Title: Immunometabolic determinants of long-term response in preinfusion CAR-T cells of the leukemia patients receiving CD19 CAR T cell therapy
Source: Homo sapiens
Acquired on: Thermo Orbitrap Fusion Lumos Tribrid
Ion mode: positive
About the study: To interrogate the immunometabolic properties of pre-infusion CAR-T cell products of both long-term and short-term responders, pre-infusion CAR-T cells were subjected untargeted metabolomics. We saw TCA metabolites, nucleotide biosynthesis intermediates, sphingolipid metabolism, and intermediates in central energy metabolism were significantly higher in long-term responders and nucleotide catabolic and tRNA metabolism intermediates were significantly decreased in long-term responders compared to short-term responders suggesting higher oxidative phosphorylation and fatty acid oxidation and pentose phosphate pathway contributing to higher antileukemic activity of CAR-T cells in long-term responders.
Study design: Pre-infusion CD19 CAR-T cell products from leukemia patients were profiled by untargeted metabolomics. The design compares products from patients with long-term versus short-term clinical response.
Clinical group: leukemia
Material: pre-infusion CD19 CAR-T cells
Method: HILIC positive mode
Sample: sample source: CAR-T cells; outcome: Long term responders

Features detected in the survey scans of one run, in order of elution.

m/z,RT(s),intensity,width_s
138.0662,2,8.1e5,5
76.0393,2,5.8e5,6
114.0661,2,2.6e5,8
149.0233,2,2.0e5,2
155.0680,2,1.6e5,3
338.3418,3,9.9e5,9
226.1803,3,8.5e5,30
137.0821,3,7.3e5,5
109.0760,3,6.5e5,5
115.0865,3,5.8e5,25
244.1908,3,5.8e5,46
188.0930,3,5.4e5,3
228.2323,3,5.3e5,10
103.0866,3,4.1e5,8
276.1958,3,3.0e5,24
230.1752,3,3.0e5,9
169.1699,3,2.2e5,9
227.1279,3,2.0e5,13
112.0621,3,1.8e5,3
239.1280,3,1.7e5,3
101.0790,3,1.7e5,22
185.0921,3,1.6e5,11
75.0552,3,1.6e5,7
156.1132,3,1.5e5,7
184.1698,3,1.1e5,22
113.1072,3,1.1e6,3
144.9822,3,1.1e6,48
102.1277,3,9.1e5,22
214.1437,3,6.1e5,47
217.1197,3,5.6e5,2
115.1229,3,2.6e5,14
178.1227,3,2.4e5,14
124.0523,3,2.4e5,2
203.1034,3,2.3e5,5
217.1047,3,2.3e5,9
146.1540,3,2.2e5,8
179.1180,3,2.2e5,27
136.1120,3,1.9e5,50
199.9991,3,1.9e5,6
214.9878,3,1.6e5,12
168.1019,3,1.6e5,10
198.1853,3,1.6e5,18
219.1357,3,1.6e5,4
187.1078,3,1.4e5,49
171.1015,3,1.2e5,8
137.1072,3,1.2e5,7
178.0724,3,1.2e5,14
213.1483,3,1.2e5,14
172.0967,3,1.2e5,10
142.0863,3,1.1e5,20
80.0494,4,7.6e5,32
269.0996,4,3.2e5,9
290.1600,4,2.9e5,19
92.0369,4,2.5e5,37
129.0658,4,2.4e5,21
117.1022,4,2.1e5,47
318.1913,4,2.0e5,9
265.0035,4,1.8e5,7
267.1591,4,1.8e5,48
212.1281,4,1.7e5,9
127.0753,4,1.6e5,7
171.1127,4,1.4e5,8
209.1536,4,1.4e5,25
127.1229,4,1.4e5,11
275.0946,4,1.4e5,9
281.9939,4,1.4e5,27
209.1172,4,1.3e5,18
346.2223,4,1.3e5,28
210.1125,4,1.3e5,28
283.1751,4,1.2e5,8
180.1383,4,1.2e5,4
329.1578,4,1.2e5,16
126.0549,4,1.1e5,28
136.9708,4,1.1e5,17
167.0815,4,1.1e5,12
95.0184,4,1.4e6,16
80.1309,4,1.9e5,11
100.0586,4,1.8e5,2
193.1223,4,1.8e5,8
124.0393,4,1.6e5,18
198.1125,4,1.1e5,23
150.0914,5,2.1e5,46
164.0567,5,1.8e5,6
79.0416,5,1.2e5,14
155.0815,6,2.2e5,32
186.1125,6,1.5e5,44
71.0603,6,1.5e5,22
170.1175,6,6.5e5,55
137.0651,6,3.7e5,29
195.1016,6,1.6e5,12
196.1445,6,1.5e5,9
173.0920,6,1.5e5,18
283.1541,6,1.4e5,49
253.1434,6,1.4e5,17
228.1595,6,1.4e5,10
415.2112,6,1.2e5,13
270.2793,6,1.2e5,8
212.1645,7,4.1e5,46
168.9825,7,2.3e5,29
75.9948,7,2.0e5,13
